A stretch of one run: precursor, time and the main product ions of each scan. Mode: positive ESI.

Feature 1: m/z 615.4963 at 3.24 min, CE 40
218.0696 Th / 206,
218.0953 Th / 552,
287.9581 Th / 113,
300.9601 Th / 253,
308.9856 Th / 110,
339.6543 Th / 115,
554.5776 Th / 146,
615.4958 Th / 999

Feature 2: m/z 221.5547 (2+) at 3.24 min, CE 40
55.9352 Th / 28,
58.0658 Th / 999,
59.0692 Th / 28,
72.9377 Th / 24,
74.0606 Th / 40,
104.1073 Th / 77,
111.0806 Th / 22,
148.0758 Th / 52,
160.0757 Th / 61,
175.9764 Th / 30,
193.1592 Th / 22

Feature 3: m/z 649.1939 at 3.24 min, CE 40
80.9060 Th / 308,
207.0474 Th / 312,
230.1049 Th / 316,
296.8049 Th / 302,
300.9724 Th / 901,
319.9740 Th / 314,
649.1927 Th / 999

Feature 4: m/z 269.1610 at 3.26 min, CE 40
110.0717 Th / 37,
136.0618 Th / 999,
137.0664 Th / 794

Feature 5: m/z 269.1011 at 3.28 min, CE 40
110.0714 Th / 31,
136.0617 Th / 999,
137.0664 Th / 828

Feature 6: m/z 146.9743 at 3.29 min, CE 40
51.6527 Th / 512,
57.8394 Th / 462,
62.3517 Th / 624,
83.5444 Th / 590,
90.9480 Th / 999,
118.9422 Th / 571

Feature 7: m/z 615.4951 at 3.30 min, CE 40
108.9045 Th / 102,
195.1541 Th / 112,
300.9536 Th / 389,
385.1567 Th / 123,
403.9796 Th / 127,
615.4962 Th / 999

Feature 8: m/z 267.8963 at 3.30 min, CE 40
136.0615 Th / 999

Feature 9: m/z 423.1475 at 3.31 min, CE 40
208.8840 Th / 48,
217.2071 Th / 314,
300.9622 Th / 91,
308.8073 Th / 46,
338.7614 Th / 44,
423.1477 Th / 999

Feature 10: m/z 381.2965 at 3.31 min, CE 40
94.9337 Th / 187,
152.1901 Th / 167,
216.1218 Th / 768,
216.1486 Th / 999,
262.8954 Th / 199,
300.9487 Th / 518,
381.2960 Th / 598

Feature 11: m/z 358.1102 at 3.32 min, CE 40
73.0863 Th / 96,
250.3004 Th / 107,
300.9803 Th / 225,
342.7693 Th / 141,
343.0750 Th / 113,
358.1111 Th / 999

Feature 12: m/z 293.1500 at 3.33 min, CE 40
55.9352 Th / 318,
69.0705 Th / 211,
72.9380 Th / 373,
84.0818 Th / 204,
84.9603 Th / 317,
130.9803 Th / 253,
132.1015 Th / 214,
160.9538 Th / 175,
194.9455 Th / 171,
206.8885 Th / 438,
208.8847 Th / 266,
216.1654 Th / 360,
216.2010 Th / 277,
224.8990 Th / 370,
226.8929 Th / 246,
230.1391 Th / 333,
248.9000 Th / 284,
264.9655 Th / 201,
276.1446 Th / 654,
293.1469 Th / 999

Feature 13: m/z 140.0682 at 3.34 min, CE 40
62.3709 Th / 364,
62.3740 Th / 373,
78.1887 Th / 311,
80.6915 Th / 284,
102.4757 Th / 336,
125.0232 Th / 999,
128.5004 Th / 294,
130.9809 Th / 501

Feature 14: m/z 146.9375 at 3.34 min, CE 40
56.9431 Th / 356,
60.6099 Th / 367,
62.3619 Th / 367,
85.1784 Th / 361,
90.9481 Th / 999

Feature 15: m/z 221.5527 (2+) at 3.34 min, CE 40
55.9352 Th / 27,
58.0658 Th / 999,
59.0692 Th / 25,
72.9378 Th / 25,
74.0606 Th / 47,
90.9481 Th / 25,
104.1073 Th / 86,
146.0603 Th / 25,
148.0759 Th / 65,
160.0755 Th / 64,
175.9771 Th / 26,
218.6312 Th / 33

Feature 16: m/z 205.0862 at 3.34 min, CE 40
58.0658 Th / 999,
108.0812 Th / 34,
146.0599 Th / 29,
159.0807 Th / 28,
177.9570 Th / 26,
190.9964 Th / 46,
191.9721 Th / 28

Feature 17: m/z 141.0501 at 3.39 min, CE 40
80.9460 Th / 474,
116.9663 Th / 444,
130.9819 Th / 999,
134.0164 Th / 403

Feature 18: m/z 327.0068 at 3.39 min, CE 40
55.9349 Th / 421,
86.0967 Th / 999,
181.0500 Th / 438,
237.0108 Th / 433,
251.8460 Th / 474,
265.0064 Th / 434,
279.7109 Th / 302,
300.9455 Th / 483,
300.9779 Th / 363

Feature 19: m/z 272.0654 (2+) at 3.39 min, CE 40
55.9351 Th / 331,
62.3755 Th / 311,
123.0667 Th / 342,
183.9123 Th / 420,
188.8968 Th / 382,
202.9119 Th / 876,
203.8844 Th / 771,
203.9368 Th / 271,
205.9005 Th / 266,
213.9228 Th / 599,
216.7651 Th / 999,
216.7912 Th / 472,
216.8908 Th / 945,
221.8936 Th / 281,
230.9070 Th / 490,
231.9342 Th / 325,
253.8802 Th / 403,
253.9541 Th / 416,
257.8773 Th / 287,
258.9026 Th / 692,
272.0643 Th / 373,
300.9588 Th / 404

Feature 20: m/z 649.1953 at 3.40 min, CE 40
96.9818 Th / 252,
300.9366 Th / 524,
524.5771 Th / 336,
649.1928 Th / 999

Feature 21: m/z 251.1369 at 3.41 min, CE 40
72.9377 Th / 22,
117.0549 Th / 28,
135.0164 Th / 31,
136.0617 Th / 999,
162.0775 Th / 37,
208.8834 Th / 50,
213.9927 Th / 89,
236.8796 Th / 25,
251.1370 Th / 316

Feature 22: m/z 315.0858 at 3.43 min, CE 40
92.9420 Th / 89,
215.7495 Th / 139,
215.7824 Th / 322,
215.8256 Th / 102,
215.8611 Th / 121,
217.1659 Th / 107,
239.8696 Th / 119,
270.8670 Th / 101,
272.0685 Th / 108,
300.0634 Th / 121,
300.8521 Th / 119,
300.9664 Th / 192,
315.0864 Th / 999

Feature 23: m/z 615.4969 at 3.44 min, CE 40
50.0704 Th / 137,
217.1829 Th / 999,
300.9647 Th / 250,
517.4807 Th / 164,
521.5217 Th / 147,
615.4962 Th / 750

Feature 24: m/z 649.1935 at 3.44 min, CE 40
67.9277 Th / 60,
97.1228 Th / 83,
150.9797 Th / 72,
214.8278 Th / 999,
214.8501 Th / 78,
299.2091 Th / 75,
300.9437 Th / 110,
300.9832 Th / 138,
398.7351 Th / 76,
649.1954 Th / 347

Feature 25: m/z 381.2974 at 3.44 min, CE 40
186.9020 Th / 249,
214.7736 Th / 264,
214.8160 Th / 999,
214.8497 Th / 360,
271.2174 Th / 230,
300.9600 Th / 441,
331.2477 Th / 249,
381.2978 Th / 818

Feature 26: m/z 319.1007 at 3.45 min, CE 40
86.0970 Th / 176,
131.0003 Th / 134,
131.9956 Th / 108,
133.0035 Th / 111,
142.0163 Th / 294,
144.0319 Th / 207,
157.0475 Th / 96,
158.0112 Th / 144,
160.0268 Th / 188,
161.0347 Th / 93,
178.9731 Th / 115,
188.0217 Th / 151,
192.9885 Th / 97,
204.9884 Th / 174,
205.0492 Th / 109,
217.0499 Th / 134,
219.0640 Th / 263,
221.0196 Th / 999,
223.0588 Th / 150,
273.1149 Th / 169,
275.1270 Th / 339,
300.9749 Th / 143

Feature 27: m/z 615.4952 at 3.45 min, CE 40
89.9174 Th / 154,
138.8911 Th / 135,
265.0891 Th / 158,
300.9742 Th / 323,
531.3414 Th / 168,
615.4938 Th / 999

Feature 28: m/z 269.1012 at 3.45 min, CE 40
136.0617 Th / 999,
137.0664 Th / 783

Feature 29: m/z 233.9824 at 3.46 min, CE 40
55.9350 Th / 95,
72.9376 Th / 95,
84.9600 Th / 104,
86.0966 Th / 77,
90.9481 Th / 73,
105.9799 Th / 97,
116.9846 Th / 84,
117.9796 Th / 71,
131.0003 Th / 941,
142.0161 Th / 106,
143.9956 Th / 239,
149.0108 Th / 100,
155.9954 Th / 121,
158.0108 Th / 134,
159.9903 Th / 197,
164.9569 Th / 270,
174.9904 Th / 86,
177.9562 Th / 155,
186.0065 Th / 162,
188.0217 Th / 999,
204.0169 Th / 91,
206.0321 Th / 290

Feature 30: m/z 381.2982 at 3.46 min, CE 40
174.9504 Th / 197,
274.1330 Th / 227,
300.9356 Th / 444,
300.9777 Th / 999,
381.2964 Th / 790

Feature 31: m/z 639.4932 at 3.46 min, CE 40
245.8197 Th / 135,
279.9928 Th / 136,
300.9445 Th / 260,
300.9811 Th / 297,
639.4964 Th / 999

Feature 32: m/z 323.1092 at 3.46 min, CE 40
51.9406 Th / 145,
71.0229 Th / 100,
72.9376 Th / 149,
94.9732 Th / 90,
180.8866 Th / 97,
190.8736 Th / 185,
208.8832 Th / 420,
214.8744 Th / 96,
218.8686 Th / 999,
219.8700 Th / 184,
220.8847 Th / 112,
224.9272 Th / 91,
225.0123 Th / 228,
226.8931 Th / 196,
258.8622 Th / 170,
259.8664 Th / 120,
276.8730 Th / 399,
281.9078 Th / 104,
300.9646 Th / 159,
308.9008 Th / 611,
309.8998 Th / 162,
323.1102 Th / 311

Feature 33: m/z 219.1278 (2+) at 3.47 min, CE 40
72.0814 Th / 999,
72.9377 Th / 83,
74.0606 Th / 135,
74.9532 Th / 81,
90.9480 Th / 125,
114.9843 Th / 119,
118.9429 Th / 185,
130.9793 Th / 148,
132.9795 Th / 106,
135.9452 Th / 143,
136.9530 Th / 138,
148.0757 Th / 429,
158.9741 Th / 193,
159.0951 Th / 180,
159.9755 Th / 170,
160.0783 Th / 432,
176.9846 Th / 167,
177.9569 Th / 142,
191.1188 Th / 126,
215.5161 Th / 153,
215.5432 Th / 165,
300.9752 Th / 86

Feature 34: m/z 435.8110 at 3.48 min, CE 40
106.0732 Th / 163,
158.8536 Th / 175,
214.1780 Th / 209,
214.2196 Th / 422,
214.2581 Th / 999,
300.9233 Th / 161,
300.9818 Th / 208,
314.7124 Th / 164,
323.9831 Th / 165,
342.2169 Th / 165,
422.7918 Th / 201,
425.8256 Th / 261

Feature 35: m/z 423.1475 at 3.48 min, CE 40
60.0520 Th / 26,
261.0966 Th / 56,
300.9607 Th / 31,
423.1475 Th / 999

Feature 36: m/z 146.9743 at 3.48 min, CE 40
51.3980 Th / 374,
55.2577 Th / 366,
56.9429 Th / 542,
57.7526 Th / 340,
62.3849 Th / 749,
79.9899 Th / 385,
84.8466 Th / 375,
90.9484 Th / 999

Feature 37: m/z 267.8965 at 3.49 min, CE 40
136.0615 Th / 999

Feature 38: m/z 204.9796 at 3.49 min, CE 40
58.0658 Th / 999,
108.0809 Th / 28,
146.0605 Th / 30,
159.0809 Th / 24,
190.9966 Th / 39

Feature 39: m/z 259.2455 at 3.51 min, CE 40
55.9351 Th / 280,
59.0319 Th / 571,
61.0111 Th / 198,
72.9377 Th / 200,
73.0475 Th / 291,
75.0268 Th / 437,
77.0422 Th / 281,
91.0581 Th / 430,
93.0370 Th / 393,
105.0731 Th / 203,
183.9127 Th / 402,
188.8966 Th / 135,
201.9230 Th / 200,
202.9123 Th / 387,
208.8839 Th / 188,
213.9217 Th / 120,
215.9579 Th / 392,
215.9848 Th / 311,
218.8683 Th / 142,
227.9391 Th / 310,
230.9078 Th / 121,
245.2299 Th / 999

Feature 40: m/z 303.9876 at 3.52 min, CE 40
51.9926 Th / 233,
72.0814 Th / 326,
72.9375 Th / 354,
75.0454 Th / 181,
88.9490 Th / 180,
90.9480 Th / 224,
158.9736 Th / 242,
201.9563 Th / 279,
218.8688 Th / 293,
220.1698 Th / 189,
232.0021 Th / 314,
234.9897 Th / 601,
250.2790 Th / 187,
300.9500 Th / 999,
300.9912 Th / 325

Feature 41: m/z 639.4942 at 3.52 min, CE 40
123.0516 Th / 113,
216.2169 Th / 999,
300.9515 Th / 168,
300.9826 Th / 160,
639.4958 Th / 564

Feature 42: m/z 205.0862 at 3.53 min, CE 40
58.0658 Th / 999,
108.0810 Th / 26,
146.0601 Th / 37,
159.0808 Th / 24,
177.9573 Th / 27,
190.9969 Th / 36,
191.9730 Th / 24

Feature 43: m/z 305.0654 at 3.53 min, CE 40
55.9351 Th / 224,
127.0390 Th / 803,
142.0642 Th / 128,
151.0383 Th / 180,
158.9745 Th / 187,
174.0388 Th / 999,
186.0761 Th / 154,
218.8687 Th / 564,
234.9899 Th / 449,
235.0819 Th / 136,
273.1242 Th / 170,
273.8903 Th / 136,
300.9464 Th / 341,
305.0642 Th / 272

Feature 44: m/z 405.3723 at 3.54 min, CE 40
57.0708 Th / 349,
117.9412 Th / 187,
202.2137 Th / 197,
271.2419 Th / 173,
300.9499 Th / 739,
372.1693 Th / 203,
390.8192 Th / 203,
405.3707 Th / 999

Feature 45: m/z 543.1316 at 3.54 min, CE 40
101.9384 Th / 269,
128.1696 Th / 239,
129.9854 Th / 272,
154.8747 Th / 238,
300.9637 Th / 502,
310.2671 Th / 285,
543.1315 Th / 999

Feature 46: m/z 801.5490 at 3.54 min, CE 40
79.8924 Th / 86,
110.1423 Th / 94,
210.8668 Th / 113,
214.1973 Th / 999,
214.2240 Th / 461,
275.2192 Th / 96,
300.9735 Th / 373,
801.5530 Th / 211

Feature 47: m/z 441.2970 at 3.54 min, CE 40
94.9763 Th / 156,
104.9632 Th / 143,
214.1704 Th / 450,
214.2110 Th / 776,
214.2520 Th / 214,
300.9645 Th / 340,
441.2953 Th / 999

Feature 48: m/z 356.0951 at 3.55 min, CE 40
170.0577 Th / 59,
217.1875 Th / 137,
217.2133 Th / 431,
244.2619 Th / 59,
274.8778 Th / 68,
300.9748 Th / 115,
356.0949 Th / 999

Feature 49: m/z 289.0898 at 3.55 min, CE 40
57.0704 Th / 327,
147.0794 Th / 72,
171.1375 Th / 395,
174.0389 Th / 122,
208.8839 Th / 80,
216.1009 Th / 75,
216.2128 Th / 95,
216.2491 Th / 254,
289.0895 Th / 999

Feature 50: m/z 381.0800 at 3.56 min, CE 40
115.9963 Th / 225,
132.0024 Th / 230,
149.1475 Th / 212,
199.8262 Th / 238,
265.8372 Th / 269,
300.9521 Th / 489,
381.0799 Th / 999

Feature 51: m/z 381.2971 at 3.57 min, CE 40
214.9078 Th / 999,
214.9331 Th / 162,
300.9690 Th / 338,
381.2970 Th / 299

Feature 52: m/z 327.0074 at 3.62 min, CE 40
86.0968 Th / 456,
95.9974 Th / 219,
161.1585 Th / 184,
189.0593 Th / 229,
251.8470 Th / 229,
300.9637 Th / 999

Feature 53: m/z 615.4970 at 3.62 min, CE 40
169.9647 Th / 109,
215.9197 Th / 188,
215.9451 Th / 999,
300.9705 Th / 315,
335.1535 Th / 117,
550.7996 Th / 111,
615.4978 Th / 809

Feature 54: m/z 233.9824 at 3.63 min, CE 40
55.9352 Th / 128,
105.9800 Th / 126,
117.9802 Th / 183,
119.9955 Th / 130,
125.9850 Th / 89,
131.0003 Th / 859,
131.9956 Th / 141,
140.0005 Th / 82,
142.0160 Th / 99,
143.9954 Th / 474,
149.0110 Th / 86,
155.9952 Th / 148,
158.0111 Th / 153,
159.9902 Th / 150,
163.9861 Th / 97,
164.9570 Th / 213,
177.9560 Th / 159,
186.0057 Th / 302,
188.0217 Th / 999,
204.0170 Th / 207,
206.0324 Th / 257,
217.0354 Th / 270

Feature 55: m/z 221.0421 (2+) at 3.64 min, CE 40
58.0659 Th / 999,
74.0607 Th / 43,
104.1074 Th / 81,
111.0809 Th / 26,
118.9430 Th / 28,
130.0657 Th / 28,
148.0759 Th / 51,
158.0603 Th / 37,
160.0758 Th / 65,
174.9007 Th / 28,
175.0871 Th / 75,
202.8965 Th / 26,
218.6317 Th / 33

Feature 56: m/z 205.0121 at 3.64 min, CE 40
58.0658 Th / 999,
108.0813 Th / 33,
146.0600 Th / 32,
177.9568 Th / 22,
190.9966 Th / 41,
205.0130 Th / 30

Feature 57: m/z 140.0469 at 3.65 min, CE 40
97.0290 Th / 239,
123.9819 Th / 257,
125.0235 Th / 999,
130.9821 Th / 335,
140.0468 Th / 736

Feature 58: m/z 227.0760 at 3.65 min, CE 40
55.9352 Th / 362,
84.0814 Th / 41,
90.9771 Th / 54,
130.9817 Th / 118,
144.9973 Th / 141,
167.0708 Th / 60,
168.9252 Th / 77,
169.9333 Th / 55,
181.9338 Th / 40,
183.9122 Th / 999,
184.9703 Th / 37,
185.0285 Th / 126,
185.9285 Th / 70,
187.0453 Th / 57,
196.9206 Th / 78,
201.9227 Th / 540,
203.9387 Th / 112,
208.9572 Th / 41,
209.9282 Th / 77,
213.9233 Th / 130,
217.1898 Th / 104,
219.9332 Th / 125

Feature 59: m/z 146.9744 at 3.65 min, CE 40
72.9377 Th / 446,
77.3785 Th / 511,
90.9482 Th / 999,
123.5604 Th / 500,
126.5820 Th / 469,
140.8002 Th / 410

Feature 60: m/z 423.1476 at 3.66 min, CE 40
101.9599 Th / 18,
152.8587 Th / 23,
300.9702 Th / 30,
359.9965 Th / 21,
423.1471 Th / 999

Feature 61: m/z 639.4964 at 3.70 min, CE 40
298.2169 Th / 187,
300.9489 Th / 829,
300.9908 Th / 296,
631.3231 Th / 215,
639.4977 Th / 999

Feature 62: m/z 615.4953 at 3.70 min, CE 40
94.8570 Th / 120,
216.1896 Th / 623,
216.2162 Th / 632,
280.1100 Th / 134,
300.9738 Th / 318,
469.4789 Th / 155,
539.4719 Th / 158,
615.4947 Th / 999

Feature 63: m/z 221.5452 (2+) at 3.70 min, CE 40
55.9352 Th / 28,
58.0658 Th / 999,
59.0691 Th / 26,
74.0605 Th / 41,
90.9483 Th / 24,
104.1073 Th / 69,
111.0802 Th / 26,
118.9429 Th / 26,
121.0648 Th / 24,
130.0657 Th / 34,
148.0757 Th / 60,
157.0764 Th / 24,
158.0598 Th / 46,
160.0754 Th / 64,
175.0869 Th / 92,
175.9772 Th / 26,
217.7958 Th / 35

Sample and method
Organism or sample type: Triticum aestivum
Instrument: Thermo Q Exactive HF-X Orbitrap
Material: grain
Extract: 80% methanol
Strain: Zhengmai 7698
Method: positive polarity, C18
Sample: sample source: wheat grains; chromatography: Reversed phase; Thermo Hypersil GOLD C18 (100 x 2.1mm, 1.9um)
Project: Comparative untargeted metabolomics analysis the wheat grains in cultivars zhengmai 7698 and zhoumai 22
